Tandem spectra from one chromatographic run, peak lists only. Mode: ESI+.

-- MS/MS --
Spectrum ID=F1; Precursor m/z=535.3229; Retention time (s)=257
#ProductMz	rel_int
163.070	10
165.060	10
195.101	11
195.141	10
197.098	8
279.161	9
301.169	9
307.201	8
311.216	18
320.187	12
359.184	10
367.216	12
445.264	9
456.305	10
497.288	12
519.325	16
533.308	38
535.321	100

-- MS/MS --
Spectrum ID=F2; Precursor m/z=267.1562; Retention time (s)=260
#ProductMz	rel_int
99.034	10
107.086	16
111.081	14
119.083	10
133.098	5
167.107	8
207.107	16
209.096	15
234.189	16
249.141	16
249.175	17
251.168	11
265.202	12
267.156	100

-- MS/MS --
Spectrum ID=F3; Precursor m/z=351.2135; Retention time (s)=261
#ProductMz	rel_int
85.069	37
96.056	28
127.104	13
181.142	39
185.115	20
217.107	23
238.176	19
243.193	29
253.066	28
262.137	30
281.192	21
282.176	30
293.212	25
319.189	16
333.196	29
335.224	18
349.191	42
351.209	100

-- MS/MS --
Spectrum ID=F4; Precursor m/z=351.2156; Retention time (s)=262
#ProductMz	rel_int
126.062	10
133.105	10
173.123	10
177.087	8
184.075	10
190.133	13
209.131	10
217.149	8
219.147	12
250.142	10
277.273	8
289.231	9
316.199	9
321.113	9
333.213	10
335.223	9
349.204	27
351.215	100

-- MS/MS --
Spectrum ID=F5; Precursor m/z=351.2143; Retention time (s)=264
#ProductMz	rel_int
95.047	5
127.114	5
153.019	4
179.103	6
183.124	7
187.111	5
195.103	4
204.074	5
230.123	4
234.071	4
253.144	4
259.172	5
287.221	4
288.114	5
334.236	6
349.193	13
349.244	8
351.209	100

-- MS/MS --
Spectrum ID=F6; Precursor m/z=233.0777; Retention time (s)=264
#ProductMz	rel_int
117.074	23
157.099	24
159.073	20
233.075	100

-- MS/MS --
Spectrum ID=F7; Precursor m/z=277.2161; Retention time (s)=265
#ProductMz	rel_int
99.045	52
109.065	58
135.081	71
161.095	49
163.109	50
163.144	100
171.120	72
175.115	43
176.117	44
217.193	24
231.180	24
243.099	38
243.174	47
259.187	33
259.221	44
259.253	34
260.154	35
260.182	23

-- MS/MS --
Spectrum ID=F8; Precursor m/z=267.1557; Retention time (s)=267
#ProductMz	rel_int
97.065	15
171.137	24
179.186	20
203.102	10
207.165	13
209.103	18
215.133	22
219.105	10
225.139	16
233.074	16
233.188	12
249.142	19
251.139	13
251.211	14
251.239	22
267.152	100

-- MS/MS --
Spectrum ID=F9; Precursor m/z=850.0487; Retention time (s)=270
#ProductMz	rel_int
107.049	8
185.137	9
195.110	7
209.076	8
228.907	11
271.104	7
319.932	14
320.916	7
363.150	9
451.237	8
474.273	8
523.954	13
563.969	8
622.388	7
675.984	14
807.993	100
808.999	32
850.043	24

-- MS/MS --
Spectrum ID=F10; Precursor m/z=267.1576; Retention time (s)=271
#ProductMz	rel_int
85.031	100
114.949	75
148.099	57
151.081	79
167.110	70
177.131	69
178.064	88
191.108	100
224.016	57
227.054	82
231.135	71
231.174	100
245.187	58
249.151	83
250.225	61
265.139	49
265.216	60
265.249	58

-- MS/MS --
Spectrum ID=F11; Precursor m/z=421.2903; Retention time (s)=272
#ProductMz	rel_int
111.080	5
141.053	3
145.100	3
167.070	3
186.137	4
201.135	3
223.088	3
223.176	3
249.193	4
312.186	3
331.206	3
383.214	5
402.269	3
403.280	3
405.199	4
419.241	11
419.273	9
421.290	100

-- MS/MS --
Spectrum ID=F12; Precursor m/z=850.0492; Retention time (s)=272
#ProductMz	rel_int
153.094	7
171.104	8
175.987	8
245.945	9
249.109	6
299.927	9
347.184	7
355.122	10
361.166	8
395.229	10
464.198	6
543.965	11
554.299	7
675.990	12
807.999	100
809.001	19
847.433	6
850.049	41

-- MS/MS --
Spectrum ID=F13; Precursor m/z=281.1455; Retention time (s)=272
#ProductMz	rel_int
117.066	64
131.083	37
149.130	48
153.090	63
161.099	64
175.110	45
177.122	46
183.140	91
188.115	52
189.162	72
211.107	59
213.179	45
225.087	61
239.102	46
263.076	37
263.165	100
263.245	48
279.199	55

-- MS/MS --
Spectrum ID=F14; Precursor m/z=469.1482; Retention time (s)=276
#ProductMz	rel_int
163.117	10
173.077	10
193.124	9
207.136	8
225.112	14
233.080	9
239.125	11
335.228	7
351.192	9
391.212	9
432.280	8
435.330	9
437.289	9
449.218	8
449.294	9
451.270	14
467.264	20
469.151	100

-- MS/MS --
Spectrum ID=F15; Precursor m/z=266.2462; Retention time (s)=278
#ProductMz	rel_int
110.106	97
123.084	91
139.075	86
159.119	25
201.164	100
209.109	78
231.137	51
236.198	98
236.230	63
250.867	73

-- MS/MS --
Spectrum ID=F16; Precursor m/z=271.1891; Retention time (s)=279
#ProductMz	rel_int
99.041	17
137.131	56
138.135	20
151.072	13
155.142	81
156.994	13
157.075	17
177.055	12
179.105	17
205.024	16
211.217	14
226.117	17
227.179	18
229.215	21
233.066	15
255.174	13
255.248	16
271.193	100

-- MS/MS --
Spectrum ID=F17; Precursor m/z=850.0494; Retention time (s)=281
#ProductMz	rel_int
137.060	6
167.070	7
193.123	6
198.166	8
214.073	7
244.092	6
252.133	6
333.168	7
359.947	8
418.233	6
454.936	6
471.959	9
583.982	11
625.120	6
675.989	22
807.992	100
808.988	18
850.044	40

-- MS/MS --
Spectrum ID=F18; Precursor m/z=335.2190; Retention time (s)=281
#ProductMz	rel_int
81.069	2
95.081	2
109.099	2
163.072	1
168.074	2
177.146	2
177.163	2
187.133	2
191.108	2
219.098	2
237.149	2
243.135	2
251.167	2
253.153	2
292.148	2
318.204	2
333.195	3
335.218	100

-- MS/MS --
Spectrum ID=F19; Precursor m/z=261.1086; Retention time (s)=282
#ProductMz	rel_int
83.085	10
108.090	7
152.074	6
163.034	7
183.122	8
187.140	9
200.198	9
225.163	8
243.205	5
261.105	100

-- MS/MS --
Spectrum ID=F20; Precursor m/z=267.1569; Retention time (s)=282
#ProductMz	rel_int
113.135	11
123.118	11
205.077	16
207.169	12
248.136	11
251.192	23
251.231	13
265.130	12
267.156	100

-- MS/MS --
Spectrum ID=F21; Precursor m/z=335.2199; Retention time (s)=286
#ProductMz	rel_int
135.084	7
163.075	7
177.124	8
200.099	10
209.156	7
227.115	7
247.136	10
251.039	7
265.215	7
277.147	7
280.105	9
280.233	7
281.182	7
291.206	7
299.185	8
315.157	8
317.260	7
335.217	100

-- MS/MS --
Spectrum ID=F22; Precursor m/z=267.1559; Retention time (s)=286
#ProductMz	rel_int
149.134	60
174.125	35
187.151	38
194.128	16
223.133	76
223.160	54
227.195	35
228.225	37
249.140	100
249.182	46
250.141	29

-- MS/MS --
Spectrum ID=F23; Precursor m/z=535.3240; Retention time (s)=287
#ProductMz	rel_int
127.118	22
178.098	22
185.087	24
192.119	23
245.142	27
249.146	22
335.175	24
341.165	20
377.235	22
393.210	23
401.275	20
433.287	21
435.341	22
515.273	31
532.301	20
533.315	100
533.355	37
535.330	45

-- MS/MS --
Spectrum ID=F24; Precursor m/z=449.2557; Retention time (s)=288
#ProductMz	rel_int
99.077	19
121.040	28
139.052	28
174.083	20
175.069	33
192.086	30
204.134	19
223.102	21
254.246	23
273.182	22
324.214	20
329.143	21
331.158	22
379.177	20
431.250	100
433.258	28
447.239	27
447.280	32

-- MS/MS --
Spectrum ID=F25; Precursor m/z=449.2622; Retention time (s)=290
#ProductMz	rel_int
109.066	14
121.044	17
151.113	10
163.073	12
173.124	13
177.116	9
193.160	10
200.146	9
209.124	11
224.125	10
245.146	10
271.098	12
374.266	9
431.258	33
432.257	15
433.313	10
447.233	22
449.265	100

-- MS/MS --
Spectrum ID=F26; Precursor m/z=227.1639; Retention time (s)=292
#ProductMz	rel_int
95.086	16
98.064	16
127.114	23
133.098	27
135.119	20
149.061	16
160.121	21
173.128	13
177.126	32
181.154	24
186.181	21
191.176	15
195.141	100
209.082	19
209.117	11
209.151	43
211.165	17
213.154	34

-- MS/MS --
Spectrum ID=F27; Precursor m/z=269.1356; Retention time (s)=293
#ProductMz	rel_int
135.098	11
171.092	5
187.113	14
190.085	13
209.115	15
211.103	14
233.237	18
235.165	9
243.223	15
247.235	14
251.228	15
253.183	13
267.158	9
267.187	9
269.134	100

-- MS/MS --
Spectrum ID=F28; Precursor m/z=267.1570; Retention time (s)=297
#ProductMz	rel_int
99.045	13
151.078	13
176.922	4
191.107	11
191.184	15
207.134	12
209.113	10
233.112	6
241.187	19
251.201	11
265.256	11
267.155	100

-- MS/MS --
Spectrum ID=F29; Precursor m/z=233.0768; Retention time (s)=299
#ProductMz	rel_int
111.083	14
201.148	16
215.164	29
233.079	100

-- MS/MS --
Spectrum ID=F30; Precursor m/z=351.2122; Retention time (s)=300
#ProductMz	rel_int
105.069	10
135.118	11
150.050	9
159.082	15
168.096	9
177.128	10
182.124	11
194.122	9
213.082	9
249.177	9
283.170	10
287.160	11
333.208	14
335.071	10
349.199	14
349.239	20
349.288	10
351.217	100

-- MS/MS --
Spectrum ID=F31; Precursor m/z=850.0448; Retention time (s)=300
#ProductMz	rel_int
207.097	4
211.077	4
228.905	6
319.952	6
387.144	4
409.258	7
431.934	9
437.257	5
543.944	8
563.960	5
583.972	7
675.986	7
795.505	6
808.003	100
808.989	10
809.037	6
847.454	7
850.050	29

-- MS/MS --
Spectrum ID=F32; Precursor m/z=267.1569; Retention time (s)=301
#ProductMz	rel_int
143.080	64
167.106	58
168.115	70
171.064	44
171.139	41
187.096	47
199.084	55
199.124	40
207.137	55
220.167	53
221.029	45
240.231	36
246.985	49
247.197	40
249.151	33
251.235	100
264.840	22

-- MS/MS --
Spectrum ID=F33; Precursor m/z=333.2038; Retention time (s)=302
#ProductMz	rel_int
95.087	33
109.100	20
143.073	28
151.080	22
151.096	25
171.112	25
189.106	27
197.159	26
215.063	30
246.125	40
271.203	21
271.228	23
289.230	23
292.125	24
295.228	27
316.279	29
331.195	31
333.207	100

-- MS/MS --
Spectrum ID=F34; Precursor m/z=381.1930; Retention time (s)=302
#ProductMz	rel_int
105.035	44
143.033	45
145.108	22
149.057	17
187.148	17
195.109	13
215.127	100
225.003	69
226.012	14
235.200	15
243.013	81
266.128	17
323.175	13
331.229	17
334.229	17
344.276	22
379.207	28
379.263	32

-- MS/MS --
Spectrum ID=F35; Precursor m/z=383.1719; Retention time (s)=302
#ProductMz	rel_int
85.100	9
99.007	9
105.035	10
125.091	8
143.033	37
148.124	10
149.060	6
151.100	10
215.123	9
225.008	100
226.015	11
243.018	7
253.178	7
299.193	6
305.232	8
321.173	6
335.177	8
381.223	10

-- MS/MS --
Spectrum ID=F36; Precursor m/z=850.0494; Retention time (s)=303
#ProductMz	rel_int
108.093	6
143.108	11
227.928	8
272.928	7
278.194	6
287.137	6
319.933	6
381.188	6
429.114	7
471.975	13
518.367	6
563.978	13
636.984	6
675.990	11
696.019	7
808.002	100
809.001	10
850.056	25

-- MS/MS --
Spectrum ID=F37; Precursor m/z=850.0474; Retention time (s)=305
#ProductMz	rel_int
97.057	6
173.130	6
247.142	7
305.066	6
339.934	8
385.199	6
433.214	7
531.253	6
563.955	7
563.990	6
565.304	7
675.978	18
731.466	6
808.009	100
809.008	18
810.010	9
847.458	7
850.051	52

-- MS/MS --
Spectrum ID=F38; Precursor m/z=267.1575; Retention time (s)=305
#ProductMz	rel_int
95.086	16
139.110	11
149.093	13
163.076	22
165.088	18
189.091	13
209.122	12
223.134	13
251.127	13
251.171	9
251.211	26
267.155	100

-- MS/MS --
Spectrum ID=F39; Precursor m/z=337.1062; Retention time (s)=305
#ProductMz	rel_int
95.087	10
97.103	13
111.084	15
209.131	14
220.127	10
233.152	12
249.198	10
269.169	12
291.190	17
292.188	10
294.227	11
295.159	10
319.127	12
321.120	14
321.259	17
335.219	100
335.302	12
337.109	83

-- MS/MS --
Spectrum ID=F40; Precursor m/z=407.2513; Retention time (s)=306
#ProductMz	rel_int
87.040	10
121.038	18
135.081	8
171.136	10
173.127	11
225.147	7
292.169	8
303.210	7
307.180	13
313.183	11
347.182	14
371.242	8
380.278	9
388.235	10
389.251	33
390.248	21
405.234	9
407.255	100

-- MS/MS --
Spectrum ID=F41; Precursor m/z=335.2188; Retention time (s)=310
#ProductMz	rel_int
117.075	6
149.055	9
149.096	8
150.066	10
191.098	9
234.180	7
235.126	7
271.206	7
283.162	8
299.222	9
314.205	6
315.236	6
316.203	6
317.245	5
319.188	7
319.230	7
333.205	25
335.217	100

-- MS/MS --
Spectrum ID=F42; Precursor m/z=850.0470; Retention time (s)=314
#ProductMz	rel_int
257.150	5
268.262	8
319.931	8
371.343	4
415.205	4
416.213	7
432.235	5
433.237	4
437.193	33
438.197	4
439.193	5
523.953	5
583.966	4
655.982	4
675.985	21
808.004	100
809.002	16
850.049	34

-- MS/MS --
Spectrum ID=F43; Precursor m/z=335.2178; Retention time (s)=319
#ProductMz	rel_int
109.098	8
121.096	8
151.104	6
167.112	8
177.127	8
194.123	8
195.138	7
223.153	7
235.189	8
242.144	6
289.216	10
293.145	12
297.181	9
301.210	7
319.232	6
329.126	6
333.208	7
335.215	100

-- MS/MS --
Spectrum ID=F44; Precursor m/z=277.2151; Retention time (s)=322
#ProductMz	rel_int
93.069	26
95.083	79
107.047	79
121.060	89
121.096	76
157.089	67
170.089	57
173.127	77
175.112	22
178.090	21
217.102	100
225.156	66
235.148	79
237.033	15
240.099	34
257.185	54
269.181	83

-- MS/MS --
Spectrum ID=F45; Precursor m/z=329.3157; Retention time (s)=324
#ProductMz	rel_int
99.081	10
109.104	11
125.091	25
149.061	100
175.109	18
179.153	14
201.168	14
219.210	13
227.139	13
261.190	14
265.193	11
268.262	100
269.263	39
295.202	16
295.225	13
300.943	12
311.178	15
312.160	16

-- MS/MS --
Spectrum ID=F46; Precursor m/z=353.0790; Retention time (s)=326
#ProductMz	rel_int
131.092	15
149.058	22
169.124	15
175.150	15
181.125	14
185.127	13
191.102	12
222.127	22
231.146	17
295.197	19
307.222	12
316.233	18
319.229	14
335.186	15
335.221	16
335.290	25
351.222	15
353.076	100

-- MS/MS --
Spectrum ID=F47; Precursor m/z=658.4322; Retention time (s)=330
#ProductMz	rel_int
137.134	26
147.115	30
149.064	26
179.155	24
225.215	32
247.044	30
279.151	26
308.291	51
309.278	26
337.096	37
344.314	100
366.126	24
379.184	25
421.269	26
469.324	31
528.369	26
543.321	37
655.399	30

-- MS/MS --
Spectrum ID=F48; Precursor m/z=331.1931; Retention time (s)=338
#ProductMz	rel_int
91.056	100
106.048	78
122.107	55
131.034	22
149.058	37
176.152	41
185.119	48
207.101	29
229.127	36
253.222	27
268.194	38
279.190	33
284.260	29
289.143	32
313.182	64
329.277	29

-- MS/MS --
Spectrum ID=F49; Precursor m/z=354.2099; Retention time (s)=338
#ProductMz	rel_int
91.050	9
151.071	9
181.088	9
189.111	9
213.057	9
219.133	9
219.164	10
230.142	9
241.201	9
293.174	9
294.256	10
309.179	8
313.184	38
313.296	9
314.177	10
315.181	11
331.193	100
332.197	29

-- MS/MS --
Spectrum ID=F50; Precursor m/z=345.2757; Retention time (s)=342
#ProductMz	rel_int
95.084	49
97.027	50
130.127	72
155.107	80
177.132	61
179.143	64
184.074	50
189.157	53
201.169	54
217.193	100
223.134	52
229.159	50
259.096	48
265.216	48
308.265	48
311.230	51
326.262	61
343.268	47

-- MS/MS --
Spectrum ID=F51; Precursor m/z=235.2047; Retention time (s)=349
#ProductMz	rel_int
119.056	45
123.115	68
175.146	53
179.103	100
191.019	49
191.175	42
206.108	34
217.190	100
217.226	13

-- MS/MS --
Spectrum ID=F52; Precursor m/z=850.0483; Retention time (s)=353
#ProductMz	rel_int
95.050	4
207.138	6
245.934	14
248.920	4
299.932	5
322.321	4
348.222	4
359.940	4
451.957	4
523.948	4
563.963	5
675.971	7
676.980	5
696.000	4
807.996	100
809.012	17
809.994	6
850.050	40

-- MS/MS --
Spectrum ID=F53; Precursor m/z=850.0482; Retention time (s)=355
#ProductMz	rel_int
245.934	5
297.933	5
319.941	4
320.920	6
341.262	5
391.937	5
421.219	4
431.955	4
501.003	4
563.961	7
675.980	10
676.979	7
695.985	4
807.999	100
809.002	16
810.004	5
848.457	4
850.051	50

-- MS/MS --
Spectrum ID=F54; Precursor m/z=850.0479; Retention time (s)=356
#ProductMz	rel_int
227.925	5
246.921	4
248.918	3
254.970	5
319.930	3
329.991	4
411.944	4
543.970	4
563.970	7
655.969	9
656.975	4
675.981	16
676.988	4
808.002	100
809.004	17
809.972	4
810.022	4
850.036	24

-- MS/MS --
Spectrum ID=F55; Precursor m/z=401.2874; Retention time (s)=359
#ProductMz	rel_int
81.070	3
95.090	3
126.096	3
163.073	25
164.078	3
171.131	2
189.123	3
241.156	3
256.184	2
284.179	2
296.298	12
297.292	3
315.213	2
367.262	4
383.283	2
385.235	2
399.267	2
401.283	100

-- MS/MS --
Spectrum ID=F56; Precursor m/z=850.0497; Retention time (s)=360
#ProductMz	rel_int
211.950	4
227.930	4
236.963	4
248.918	6
289.950	4
319.939	8
365.139	3
483.987	4
543.961	8
563.974	5
655.983	6
675.979	10
693.969	4
808.007	100
808.107	4
809.003	31
810.026	5
850.054	35

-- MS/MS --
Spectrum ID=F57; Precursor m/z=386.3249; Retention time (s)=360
#ProductMz	rel_int
85.024	7
97.067	6
119.087	7
123.124	6
133.106	4
171.066	5
173.129	4
177.162	4
184.075	4
199.134	4
217.140	5
225.219	5
228.178	4
233.123	5
263.194	4
293.236	4
327.256	8
386.325	100

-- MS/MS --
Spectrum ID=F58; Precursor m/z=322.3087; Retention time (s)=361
#ProductMz	rel_int
146.104	5
149.137	5
163.150	5
167.109	6
173.134	7
179.149	5
187.077	4
205.128	5
223.145	4
237.191	5
250.155	6
275.196	17
291.197	14
292.202	7
303.191	4
304.209	5
305.207	5
322.312	100

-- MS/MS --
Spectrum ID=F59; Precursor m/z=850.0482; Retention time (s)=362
#ProductMz	rel_int
265.132	4
299.928	7
308.958	4
346.185	4
385.281	7
403.946	4
414.157	4
439.991	4
543.969	5
563.959	5
583.972	5
675.979	16
676.020	6
808.001	100
809.007	13
809.986	4
811.500	4
850.057	36

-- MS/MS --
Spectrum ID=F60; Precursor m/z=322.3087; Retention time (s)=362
#ProductMz	rel_int
123.080	9
163.110	9
175.110	7
187.152	13
195.068	11
197.130	11
197.145	9
203.126	12
206.122	9
239.076	7
259.170	13
263.198	23
275.203	15
277.220	11
289.218	7
291.195	10
295.220	8
322.305	100

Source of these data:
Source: Homo sapiens
Acquired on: maXis
Preparation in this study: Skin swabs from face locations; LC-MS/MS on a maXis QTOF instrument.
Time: day 1, 24 hours after first use
Material: facial skin swab
Treatment: Colgate facial cleanser
Title: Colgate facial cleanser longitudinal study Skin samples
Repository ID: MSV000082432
